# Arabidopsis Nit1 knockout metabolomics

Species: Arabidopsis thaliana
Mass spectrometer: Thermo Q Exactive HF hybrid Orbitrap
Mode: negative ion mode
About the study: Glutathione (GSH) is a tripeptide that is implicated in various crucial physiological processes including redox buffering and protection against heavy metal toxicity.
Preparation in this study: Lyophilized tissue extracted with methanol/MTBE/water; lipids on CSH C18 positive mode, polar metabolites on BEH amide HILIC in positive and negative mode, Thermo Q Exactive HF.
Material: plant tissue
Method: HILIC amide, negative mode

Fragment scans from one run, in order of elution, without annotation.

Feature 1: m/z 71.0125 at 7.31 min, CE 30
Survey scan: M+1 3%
mz:52.1331 ab:2,
mz:57.7814 ab:2,
mz:71.0126 ab:100

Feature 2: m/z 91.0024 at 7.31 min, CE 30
mz:57.7278 ab:88,
mz:57.9634 ab:89,
mz:81.6410 ab:100

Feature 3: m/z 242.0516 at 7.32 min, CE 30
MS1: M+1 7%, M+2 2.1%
mz:61.9870 ab:100

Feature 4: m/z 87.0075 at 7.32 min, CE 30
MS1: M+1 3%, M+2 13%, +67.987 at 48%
mz:52.9252 ab:7,
mz:80.9392 ab:7,
mz:87.0075 ab:100

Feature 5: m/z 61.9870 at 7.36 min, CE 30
mz:61.9870 ab:100

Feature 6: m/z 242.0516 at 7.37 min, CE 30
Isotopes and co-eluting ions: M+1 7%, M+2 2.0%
mz:61.9870 ab:100

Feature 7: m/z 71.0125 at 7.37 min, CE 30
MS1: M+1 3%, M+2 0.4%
mz:71.0126 ab:100

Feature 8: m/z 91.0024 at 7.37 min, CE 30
mz:57.2513 ab:91,
mz:61.8619 ab:86,
mz:67.0622 ab:100

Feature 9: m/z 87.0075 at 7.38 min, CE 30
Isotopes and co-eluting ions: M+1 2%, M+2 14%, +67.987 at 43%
mz:59.0125 ab:5,
mz:68.0756 ab:3,
mz:72.9916 ab:5,
mz:87.0075 ab:100

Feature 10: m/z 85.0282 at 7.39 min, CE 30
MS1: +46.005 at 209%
mz:55.0175 ab:100,
mz:57.0333 ab:68,
mz:62.9766 ab:14,
mz:85.0282 ab:93

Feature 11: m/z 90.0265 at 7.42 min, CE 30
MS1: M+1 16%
mz:59.0128 ab:23,
mz:60.0158 ab:100,
mz:72.0163 ab:15,
mz:78.0431 ab:11

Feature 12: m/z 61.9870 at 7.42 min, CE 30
mz:61.9870 ab:100

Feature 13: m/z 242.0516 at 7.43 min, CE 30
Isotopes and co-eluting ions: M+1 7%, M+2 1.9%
mz:61.9870 ab:100

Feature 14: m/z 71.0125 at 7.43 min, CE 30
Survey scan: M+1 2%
mz:64.3530 ab:2,
mz:71.0126 ab:100

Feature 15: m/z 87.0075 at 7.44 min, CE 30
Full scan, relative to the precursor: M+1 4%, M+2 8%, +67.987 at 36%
mz:72.9920 ab:5,
mz:87.0075 ab:100

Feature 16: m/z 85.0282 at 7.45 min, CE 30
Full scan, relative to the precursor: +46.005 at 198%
mz:52.9849 ab:11,
mz:55.0176 ab:94,
mz:57.0333 ab:100,
mz:85.0284 ab:97

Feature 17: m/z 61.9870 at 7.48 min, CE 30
mz:61.9870 ab:100

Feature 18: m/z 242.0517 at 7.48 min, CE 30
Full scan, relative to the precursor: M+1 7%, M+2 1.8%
mz:61.9870 ab:100

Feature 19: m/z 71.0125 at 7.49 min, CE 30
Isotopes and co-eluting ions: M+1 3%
mz:70.0068 ab:2,
mz:71.0126 ab:100

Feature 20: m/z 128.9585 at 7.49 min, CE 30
mz:57.0334 ab:72,
mz:59.3444 ab:13,
mz:67.0177 ab:100,
mz:72.6649 ab:14

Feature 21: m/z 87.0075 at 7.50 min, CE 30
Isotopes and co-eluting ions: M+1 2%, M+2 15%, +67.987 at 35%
mz:50.0160 ab:5,
mz:71.4201 ab:5,
mz:72.9919 ab:6,
mz:84.4777 ab:5,
mz:87.0076 ab:100

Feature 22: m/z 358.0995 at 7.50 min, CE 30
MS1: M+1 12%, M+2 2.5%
mz:61.9870 ab:100

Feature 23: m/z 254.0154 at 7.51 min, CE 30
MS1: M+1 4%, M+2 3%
mz:61.9870 ab:100

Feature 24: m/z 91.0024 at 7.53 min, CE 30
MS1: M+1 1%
mz:53.4267 ab:100

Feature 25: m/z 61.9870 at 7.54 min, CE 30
mz:61.9870 ab:100

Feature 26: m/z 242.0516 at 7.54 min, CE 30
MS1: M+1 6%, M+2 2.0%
mz:61.9870 ab:100

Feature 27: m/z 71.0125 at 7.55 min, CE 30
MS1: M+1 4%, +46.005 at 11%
mz:53.0021 ab:6,
mz:55.9471 ab:2,
mz:71.0125 ab:100

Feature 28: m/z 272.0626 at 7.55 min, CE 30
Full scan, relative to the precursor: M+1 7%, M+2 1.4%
mz:61.9870 ab:100

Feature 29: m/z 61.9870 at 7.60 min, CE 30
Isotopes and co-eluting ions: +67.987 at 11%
mz:61.9870 ab:100

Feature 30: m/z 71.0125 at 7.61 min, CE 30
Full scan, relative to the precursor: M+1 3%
mz:54.2512 ab:2,
mz:54.4599 ab:2,
mz:71.0126 ab:100

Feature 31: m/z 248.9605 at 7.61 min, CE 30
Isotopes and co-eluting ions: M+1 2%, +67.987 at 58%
mz:112.9845 ab:100

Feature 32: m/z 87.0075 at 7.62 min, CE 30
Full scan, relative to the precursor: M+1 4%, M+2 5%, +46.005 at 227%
mz:50.9567 ab:3,
mz:63.8189 ab:3,
mz:72.9918 ab:12,
mz:79.6437 ab:3,
mz:87.0075 ab:100

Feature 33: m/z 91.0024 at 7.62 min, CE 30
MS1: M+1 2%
mz:50.4686 ab:95,
mz:58.4401 ab:87,
mz:63.0505 ab:86,
mz:65.8043 ab:94,
mz:80.1518 ab:100

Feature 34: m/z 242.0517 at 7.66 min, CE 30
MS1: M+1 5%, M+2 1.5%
mz:61.9870 ab:100,
mz:182.0458 ab:3

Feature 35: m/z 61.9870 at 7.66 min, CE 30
mz:61.9870 ab:100

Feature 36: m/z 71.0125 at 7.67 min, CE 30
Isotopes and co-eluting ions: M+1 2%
mz:50.0633 ab:1,
mz:50.6047 ab:1,
mz:53.2649 ab:2,
mz:54.0294 ab:1,
mz:54.8293 ab:1,
mz:57.9014 ab:1,
mz:61.9336 ab:1,
mz:65.4770 ab:1,
mz:67.1992 ab:1,
mz:71.0125 ab:100

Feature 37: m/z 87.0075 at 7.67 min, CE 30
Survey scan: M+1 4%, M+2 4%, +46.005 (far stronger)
mz:54.3637 ab:1,
mz:55.2897 ab:1,
mz:59.0126 ab:7,
mz:61.3962 ab:2,
mz:69.3713 ab:1,
mz:69.8153 ab:1,
mz:72.2069 ab:1,
mz:72.9918 ab:9,
mz:87.0075 ab:100

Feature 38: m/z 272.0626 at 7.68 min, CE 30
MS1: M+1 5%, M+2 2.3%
mz:61.9871 ab:100

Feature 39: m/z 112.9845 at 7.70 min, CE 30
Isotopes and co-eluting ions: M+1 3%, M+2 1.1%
mz:57.0334 ab:31,
mz:63.0336 ab:8,
mz:85.0282 ab:100

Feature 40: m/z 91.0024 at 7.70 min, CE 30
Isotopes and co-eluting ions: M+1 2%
mz:55.7775 ab:96,
mz:63.9529 ab:100,
mz:69.4664 ab:98

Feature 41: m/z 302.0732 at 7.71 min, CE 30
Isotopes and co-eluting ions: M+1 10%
mz:61.9870 ab:100

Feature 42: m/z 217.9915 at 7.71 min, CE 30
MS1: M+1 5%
mz:61.9871 ab:2,
mz:71.0125 ab:3,
mz:115.0026 ab:21,
mz:133.0132 ab:100

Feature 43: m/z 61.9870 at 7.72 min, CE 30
mz:61.9870 ab:100

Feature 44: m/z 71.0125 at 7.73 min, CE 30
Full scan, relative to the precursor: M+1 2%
mz:55.9465 ab:7,
mz:61.9779 ab:7,
mz:71.0125 ab:100

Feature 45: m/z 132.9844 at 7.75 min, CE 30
mz:71.0126 ab:57,
mz:72.9918 ab:13,
mz:89.0232 ab:8,
mz:115.0026 ab:100

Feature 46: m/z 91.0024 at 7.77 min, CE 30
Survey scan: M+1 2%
mz:50.8323 ab:82,
mz:55.2958 ab:70,
mz:68.2428 ab:100

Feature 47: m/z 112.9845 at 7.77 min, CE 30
mz:61.9355 ab:37,
mz:85.0285 ab:100,
mz:95.9312 ab:47

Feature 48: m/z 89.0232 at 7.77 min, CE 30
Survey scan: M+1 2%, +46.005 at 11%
mz:58.9846 ab:7,
mz:59.0126 ab:41,
mz:61.8389 ab:8,
mz:62.7538 ab:8,
mz:66.3219 ab:9,
mz:78.8665 ab:8,
mz:89.0232 ab:100

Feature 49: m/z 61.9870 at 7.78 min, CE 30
mz:61.9870 ab:100

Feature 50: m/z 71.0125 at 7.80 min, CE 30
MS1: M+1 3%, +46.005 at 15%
mz:69.0265 ab:11,
mz:71.0127 ab:100

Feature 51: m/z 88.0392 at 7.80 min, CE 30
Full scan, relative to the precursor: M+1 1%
mz:53.7536 ab:3,
mz:56.2252 ab:3,
mz:71.3664 ab:3,
mz:75.4517 ab:3,
mz:81.1211 ab:3,
mz:83.8597 ab:4,
mz:86.1922 ab:4,
mz:88.0392 ab:100

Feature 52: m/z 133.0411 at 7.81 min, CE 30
mz:71.0126 ab:61,
mz:72.9918 ab:13,
mz:89.0232 ab:8,
mz:115.0026 ab:100

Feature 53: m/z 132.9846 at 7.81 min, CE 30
mz:71.0126 ab:55,
mz:72.9918 ab:12,
mz:89.0230 ab:8,
mz:115.0026 ab:100

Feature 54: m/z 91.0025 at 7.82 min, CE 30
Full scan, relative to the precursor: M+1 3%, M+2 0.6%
mz:67.9414 ab:86,
mz:70.0028 ab:100

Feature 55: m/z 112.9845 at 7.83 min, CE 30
mz:85.0282 ab:100,
mz:86.8559 ab:26,
mz:105.1707 ab:26

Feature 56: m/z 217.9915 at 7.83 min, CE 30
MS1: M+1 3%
mz:71.0124 ab:3,
mz:115.0026 ab:20,
mz:133.0132 ab:100

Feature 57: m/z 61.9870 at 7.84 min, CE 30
mz:61.9870 ab:100

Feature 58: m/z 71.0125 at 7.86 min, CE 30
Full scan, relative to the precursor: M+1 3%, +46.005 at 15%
mz:50.5224 ab:7,
mz:62.2882 ab:7,
mz:67.5699 ab:8,
mz:71.0127 ab:100

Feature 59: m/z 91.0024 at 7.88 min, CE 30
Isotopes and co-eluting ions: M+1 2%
mz:51.1108 ab:89,
mz:53.4639 ab:100,
mz:63.4030 ab:87

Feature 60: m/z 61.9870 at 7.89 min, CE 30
mz:61.9870 ab:100

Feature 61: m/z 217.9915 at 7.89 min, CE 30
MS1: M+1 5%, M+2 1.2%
mz:71.0124 ab:3,
mz:115.0025 ab:21,
mz:133.0132 ab:100

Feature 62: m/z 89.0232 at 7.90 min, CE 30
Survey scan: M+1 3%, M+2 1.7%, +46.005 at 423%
mz:51.8529 ab:6,
mz:59.0127 ab:11,
mz:71.0125 ab:12,
mz:89.0232 ab:100

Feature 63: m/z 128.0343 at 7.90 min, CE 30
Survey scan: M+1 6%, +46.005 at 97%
mz:127.5740 ab:2,
mz:128.0343 ab:100

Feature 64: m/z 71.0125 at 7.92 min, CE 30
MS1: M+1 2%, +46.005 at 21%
mz:59.1188 ab:9,
mz:67.2008 ab:11,
mz:71.0126 ab:100

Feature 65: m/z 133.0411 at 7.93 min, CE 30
mz:71.0126 ab:61,
mz:72.9917 ab:13,
mz:89.0230 ab:7,
mz:115.0026 ab:100

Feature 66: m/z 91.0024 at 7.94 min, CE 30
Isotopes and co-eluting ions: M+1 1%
mz:63.1744 ab:100

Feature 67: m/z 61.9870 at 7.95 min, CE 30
mz:61.9870 ab:100

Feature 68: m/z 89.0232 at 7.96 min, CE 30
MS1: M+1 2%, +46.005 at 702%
mz:59.0125 ab:12,
mz:71.0127 ab:6,
mz:86.9545 ab:4,
mz:89.0232 ab:100

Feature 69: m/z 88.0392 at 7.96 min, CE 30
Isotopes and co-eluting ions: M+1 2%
mz:88.0392 ab:100

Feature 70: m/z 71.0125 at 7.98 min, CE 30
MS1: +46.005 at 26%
mz:54.0570 ab:5,
mz:57.5990 ab:4,
mz:71.0125 ab:100

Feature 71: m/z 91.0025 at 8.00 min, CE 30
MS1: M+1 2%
mz:57.7360 ab:100

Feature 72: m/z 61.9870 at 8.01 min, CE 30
mz:61.9870 ab:100

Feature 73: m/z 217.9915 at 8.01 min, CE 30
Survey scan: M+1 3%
mz:71.0126 ab:3,
mz:115.0026 ab:18,
mz:133.0132 ab:100

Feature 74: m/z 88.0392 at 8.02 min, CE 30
mz:82.9353 ab:2,
mz:88.0391 ab:100

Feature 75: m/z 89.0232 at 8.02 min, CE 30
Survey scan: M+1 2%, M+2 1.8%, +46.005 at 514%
mz:59.0128 ab:8,
mz:60.6733 ab:6,
mz:69.7389 ab:6,
mz:85.7790 ab:6,
mz:89.0232 ab:100

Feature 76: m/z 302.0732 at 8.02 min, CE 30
mz:61.9870 ab:100

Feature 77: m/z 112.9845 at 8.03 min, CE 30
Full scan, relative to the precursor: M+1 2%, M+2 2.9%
mz:66.6088 ab:75,
mz:85.0281 ab:100,
mz:86.6347 ab:74

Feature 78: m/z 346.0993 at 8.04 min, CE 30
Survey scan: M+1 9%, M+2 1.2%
mz:61.9871 ab:100

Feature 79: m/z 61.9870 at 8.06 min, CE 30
mz:61.9870 ab:100

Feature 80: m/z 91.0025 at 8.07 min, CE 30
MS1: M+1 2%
mz:52.5925 ab:84,
mz:62.3335 ab:90,
mz:67.4791 ab:93,
mz:72.9917 ab:100,
mz:88.9015 ab:97

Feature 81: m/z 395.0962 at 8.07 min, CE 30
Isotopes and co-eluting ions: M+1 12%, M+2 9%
mz:78.9578 ab:51,
mz:110.9841 ab:100

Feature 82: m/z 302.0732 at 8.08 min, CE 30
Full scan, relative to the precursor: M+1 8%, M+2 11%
mz:61.9870 ab:100

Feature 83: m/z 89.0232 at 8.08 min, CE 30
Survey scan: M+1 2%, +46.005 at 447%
mz:55.9959 ab:7,
mz:59.0127 ab:34,
mz:60.9917 ab:11,
mz:89.0232 ab:100

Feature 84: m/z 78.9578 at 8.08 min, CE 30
mz:78.9578 ab:100

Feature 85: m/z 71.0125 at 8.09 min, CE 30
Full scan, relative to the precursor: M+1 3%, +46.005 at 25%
mz:57.4444 ab:7,
mz:71.0126 ab:100

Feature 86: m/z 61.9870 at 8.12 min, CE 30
mz:61.9870 ab:100

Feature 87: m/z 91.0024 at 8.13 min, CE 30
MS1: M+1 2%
mz:68.0045 ab:89,
mz:72.9918 ab:100

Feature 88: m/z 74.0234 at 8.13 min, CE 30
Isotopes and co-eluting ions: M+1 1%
mz:74.0235 ab:100

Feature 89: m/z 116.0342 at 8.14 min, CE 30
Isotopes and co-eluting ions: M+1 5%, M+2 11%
mz:72.0442 ab:11,
mz:74.0234 ab:100,
mz:116.0343 ab:6

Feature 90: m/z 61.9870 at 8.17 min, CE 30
mz:61.9870 ab:100

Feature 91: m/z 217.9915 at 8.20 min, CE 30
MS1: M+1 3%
mz:61.9870 ab:2,
mz:71.0125 ab:3,
mz:115.0025 ab:19,
mz:133.0132 ab:100

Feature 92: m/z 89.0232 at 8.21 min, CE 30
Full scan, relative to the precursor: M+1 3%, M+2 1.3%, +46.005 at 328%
mz:59.0126 ab:14,
mz:62.6781 ab:9,
mz:89.0230 ab:100

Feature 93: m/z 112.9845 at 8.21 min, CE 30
mz:55.4138 ab:100,
mz:66.5232 ab:89,
mz:93.1728 ab:93

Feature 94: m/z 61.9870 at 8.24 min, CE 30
mz:61.9870 ab:100

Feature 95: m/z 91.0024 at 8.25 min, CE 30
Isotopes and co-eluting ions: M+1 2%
mz:68.2600 ab:94,
mz:69.2109 ab:100

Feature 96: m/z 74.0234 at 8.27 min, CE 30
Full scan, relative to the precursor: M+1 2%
mz:74.0235 ab:100

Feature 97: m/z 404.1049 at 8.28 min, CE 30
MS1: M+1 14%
mz:61.9870 ab:100

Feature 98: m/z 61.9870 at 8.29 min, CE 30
mz:61.9870 ab:100

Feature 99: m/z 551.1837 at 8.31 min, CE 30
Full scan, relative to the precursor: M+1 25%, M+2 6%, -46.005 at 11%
mz:85.0283 ab:8,
mz:87.0075 ab:4,
mz:129.0183 ab:10,
mz:159.0288 ab:3,
mz:209.0663 ab:100

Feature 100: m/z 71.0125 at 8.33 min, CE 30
mz:71.0126 ab:100

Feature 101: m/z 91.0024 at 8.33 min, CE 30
mz:50.4089 ab:81,
mz:53.1793 ab:85,
mz:67.0242 ab:100

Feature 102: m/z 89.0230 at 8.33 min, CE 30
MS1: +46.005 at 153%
mz:57.6530 ab:8,
mz:67.4070 ab:7,
mz:68.6474 ab:8,
mz:89.0232 ab:100

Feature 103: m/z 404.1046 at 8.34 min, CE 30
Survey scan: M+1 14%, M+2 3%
mz:61.9870 ab:100

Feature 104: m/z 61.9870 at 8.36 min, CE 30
mz:61.9870 ab:100

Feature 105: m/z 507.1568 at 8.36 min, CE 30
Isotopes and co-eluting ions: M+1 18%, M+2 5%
mz:75.0074 ab:12,
mz:129.0185 ab:3,
mz:165.0396 ab:100

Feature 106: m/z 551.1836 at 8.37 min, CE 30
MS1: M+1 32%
mz:85.0282 ab:9,
mz:87.0075 ab:7,
mz:129.0183 ab:10,
mz:159.0290 ab:3,
mz:209.0664 ab:100,
mz:214.0681 ab:6,
mz:214.0931 ab:5

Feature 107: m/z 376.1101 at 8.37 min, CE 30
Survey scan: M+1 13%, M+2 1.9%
mz:61.9870 ab:100

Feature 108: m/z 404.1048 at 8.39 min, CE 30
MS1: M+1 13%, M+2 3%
mz:61.9870 ab:100

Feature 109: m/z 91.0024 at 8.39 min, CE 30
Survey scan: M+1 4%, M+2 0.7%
mz:53.0201 ab:100,
mz:65.1129 ab:83

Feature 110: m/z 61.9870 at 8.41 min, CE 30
mz:61.9870 ab:100

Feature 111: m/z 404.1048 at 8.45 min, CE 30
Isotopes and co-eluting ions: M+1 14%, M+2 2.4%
mz:61.9870 ab:100

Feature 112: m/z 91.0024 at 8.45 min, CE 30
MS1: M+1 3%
mz:87.8103 ab:100

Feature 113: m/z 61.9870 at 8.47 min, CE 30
mz:61.9870 ab:100

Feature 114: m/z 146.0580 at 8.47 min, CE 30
mz:72.0080 ab:5,
mz:74.0235 ab:27,
mz:83.0319 ab:4,
mz:84.0441 ab:12,
mz:85.0475 ab:30,
mz:102.0742 ab:17,
mz:110.0431 ab:31,
mz:126.0378 ab:12,
mz:128.0541 ab:100,
mz:129.0379 ab:53

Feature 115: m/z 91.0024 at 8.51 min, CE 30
mz:68.6938 ab:97,
mz:70.6404 ab:96,
mz:83.9876 ab:100

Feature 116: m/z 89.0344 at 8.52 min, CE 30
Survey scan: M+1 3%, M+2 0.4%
mz:72.0078 ab:100,
mz:89.0344 ab:18

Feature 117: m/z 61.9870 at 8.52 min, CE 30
mz:61.9870 ab:100

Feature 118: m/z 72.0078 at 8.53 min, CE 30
mz:72.0078 ab:100
